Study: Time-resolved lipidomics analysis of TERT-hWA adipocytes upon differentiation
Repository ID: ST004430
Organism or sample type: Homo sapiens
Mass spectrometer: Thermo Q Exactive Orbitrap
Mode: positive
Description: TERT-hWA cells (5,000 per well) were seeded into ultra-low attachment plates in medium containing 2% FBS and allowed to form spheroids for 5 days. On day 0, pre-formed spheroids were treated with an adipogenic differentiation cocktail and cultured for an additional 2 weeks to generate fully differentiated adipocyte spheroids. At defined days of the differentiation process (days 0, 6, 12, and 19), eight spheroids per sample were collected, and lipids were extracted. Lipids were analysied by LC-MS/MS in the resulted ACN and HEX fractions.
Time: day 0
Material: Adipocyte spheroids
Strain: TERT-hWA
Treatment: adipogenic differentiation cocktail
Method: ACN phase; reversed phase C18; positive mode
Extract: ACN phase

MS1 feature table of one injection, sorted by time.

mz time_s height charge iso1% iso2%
770.8519 1137 2.0e5 - - -
566.8896 1169 6.1e5 - - -
351.0997 1172 2.6e5 - - -
498.9021 1179 9.1e5 - - -
705.5834 1179 1.8e5 1 53 -
556.8608 1193 4.2e5 - - -
692.8357 1211 2.6e5 1 17 -
430.9145 1217 1.4e6 - - -
702.8645 1220 3.0e5 - - -
905.7573 1235 1.9e5 1 61 -
879.7424 1246 2.4e5 1 58 -
874.7868 1246 2.3e5 1 63 -
317.1153 1273 2.0e5 - - -
624.8483 1288 3.4e5 - - -
902.8182 1288 2.8e5 1 66 28
907.7738 1288 2.7e5 1 67 -
876.8026 1299 2.3e5 1 66 -
881.7577 1299 2.2e5 1 65 -
760.8232 1328 2.1e5 - - -
490.8701 1432 1.9e5 - - -
441.2983 1603 3.3e5 - - -
475.4155 1617 1.7e5 - - -
354.2856 1619 3.1e5 - - -
549.5081 1622 1.4e6 - - -
297.2426 1622 3.3e5 - - -
319.2247 1622 1.9e5 - - -
279.2322 1622 1.7e5 - - -
331.2028 1627 2.6e5 - - -
393.2897 1630 2.3e5 - - -
361.2225 1632 4.0e5 - - -
399.2298 1632 3.2e5 - - -
419.3162 1635 6.0e5 - - -
253.1802 1635 1.8e5 - - -
313.1437 1638 3.3e6 1 21 -
327.0784 1638 1.3e6 - - -
371.3161 1638 8.0e5 - - -
313.1929 1638 5.6e5 1 27 -
545.3401 1640 3.7e5 - - -
331.0025 1643 9.1e5 - - -
255.1595 1643 3.3e5 - - -
